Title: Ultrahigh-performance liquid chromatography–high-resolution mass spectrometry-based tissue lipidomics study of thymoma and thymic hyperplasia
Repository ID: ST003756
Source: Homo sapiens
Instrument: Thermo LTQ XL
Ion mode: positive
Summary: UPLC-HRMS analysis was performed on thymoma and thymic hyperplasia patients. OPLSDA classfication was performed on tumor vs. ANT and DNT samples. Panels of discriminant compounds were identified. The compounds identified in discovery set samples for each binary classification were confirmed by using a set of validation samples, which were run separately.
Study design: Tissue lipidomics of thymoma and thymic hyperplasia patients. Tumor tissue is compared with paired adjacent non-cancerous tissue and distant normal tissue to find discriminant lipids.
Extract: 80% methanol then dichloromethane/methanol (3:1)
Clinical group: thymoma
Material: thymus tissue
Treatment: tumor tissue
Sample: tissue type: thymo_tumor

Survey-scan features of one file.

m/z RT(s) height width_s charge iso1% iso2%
401.336 66 2.1e4 5 - - -
686.436 66 2.1e4 9 1 49 -
694.426 66 1.9e4 6 - - -
904.550 66 1.4e4 16 - - -
746.456 66 1.4e4 9 1 56 -
147.112 66 1.4e4 24 - - -
330.300 66 1.1e4 5 - - -
121.122 67 1.0e5 70 - - -
432.237 67 1.0e5 14 - - -
863.544 67 1.3e4 14 - - -
134.044 67 1.2e4 19 - - -
464.312 68 7.7e4 4 1 18 -
454.388 68 7.1e4 6 1 19 -
328.295 68 4.2e4 5 - - -
502.278 68 3.2e4 12 1 23 -
468.307 68 2.8e4 7 1 27 -
700.451 68 2.7e4 7 1 58 -
806.551 68 2.5e4 6 1 36 -
502.306 68 2.4e4 10 1 29 -
850.578 68 2.3e4 9 1 50 -
442.373 68 1.9e4 5 - - -
558.353 69 1.1e5 7 1 22 -
878.535 69 3.8e4 15 1 53 -
449.347 69 3.5e4 5 - - -
864.556 69 3.1e4 8 1 41 -
834.582 69 2.7e4 8 1 42 -
848.561 69 2.4e4 15 1 60 -
702.468 69 2.3e4 6 - - -
600.399 69 2.0e4 7 - - -
440.312 69 1.8e4 6 - - -
145.169 69 1.5e4 9 - - -
652.379 69 1.4e4 7 - - -
584.471 69 1.3e4 7 - - -
116.143 69 1.3e4 8 - - -
460.268 70 1.1e5 6 1 17 -
392.266 70 5.5e4 5 1 22 -
846.546 70 4.7e4 7 - - -
638.401 70 4.2e4 5 - - -
862.540 70 2.9e4 16 - - -
880.551 70 2.7e4 7 1 38 -
156.076 70 2.3e4 16 - - -
636.385 70 2.3e4 7 1 29 -
608.390 70 2.1e4 6 - - -
844.531 70 1.6e4 10 1 58 -
540.444 70 1.5e4 7 - - -
496.419 70 1.4e4 8 - - -
822.545 70 1.4e4 7 1 46 -
734.494 70 1.2e4 4 - - -
376.292 71 4.2e4 8 - - -
492.351 71 2.2e4 4 - - -
313.284 71 2.1e4 7 - - -
427.298 71 1.9e4 5 - - -
452.393 71 1.6e4 7 - - -
718.462 71 1.5e4 8 1 41 -
804.535 71 1.4e4 9 1 75 -
511.518 72 3.8e4 3 - - -
326.305 72 1.6e4 6 - - -
485.249 73 1.9e4 6 - - -
427.330 73 1.5e4 5 - - -
561.533 73 1.2e4 8 1 53 -
596.353 73 1.2e4 6 - - -
273.290 73 1.2e4 5 - - -
490.336 73 4.6e4 6 1 22 -
562.325 73 3.9e4 6 1 28 -
386.398 73 3.1e4 6 1 22 -
318.300 73 2.9e4 16 - - -
230.248 73 2.7e4 5 - - -
228.196 73 2.4e4 11 - - -
469.276 73 1.7e4 6 - - -
453.166 73 1.6e4 22 - - -
506.357 73 1.2e4 12 - - -
131.094 73 1.2e4 7 - - -
132.076 74 1.1e5 24 - - -
1025.654 74 6.9e4 6 1 51 14
425.372 74 4.0e4 9 - - -
448.183 74 3.3e4 6 1 18 -
509.341 74 3.0e4 11 - - -
664.415 74 3.0e4 7 - - -
371.100 74 2.1e4 6 - - -
502.309 74 2.0e4 8 - - -
525.352 74 1.5e4 6 - - -
400.352 75 5.0e4 5 - - -
137.045 75 3.4e4 11 - - -
524.399 75 2.4e4 6 1 32 -
166.086 75 2.3e4 14 - - -
128.070 75 2.1e4 7 - - -
524.303 75 1.3e4 7 - - -
524.313 75 1.3e4 6 - - -
585.531 76 1.1e5 7 1 35 5
1005.685 76 7.9e4 6 1 43 18
411.357 76 3.6e4 6 1 12 -
105.042 76 3.6e4 9 - - -
580.358 76 3.5e4 12 1 33 -
674.436 76 2.5e4 7 - - -
458.304 76 1.2e4 12 - - -
391.305 77 2.0e4 6 - - -
483.314 77 1.3e4 7 - - -
651.439 77 1.3e4 8 - - -
983.607 78 9.0e4 7 1 52 16
268.300 78 4.0e4 7 - - -
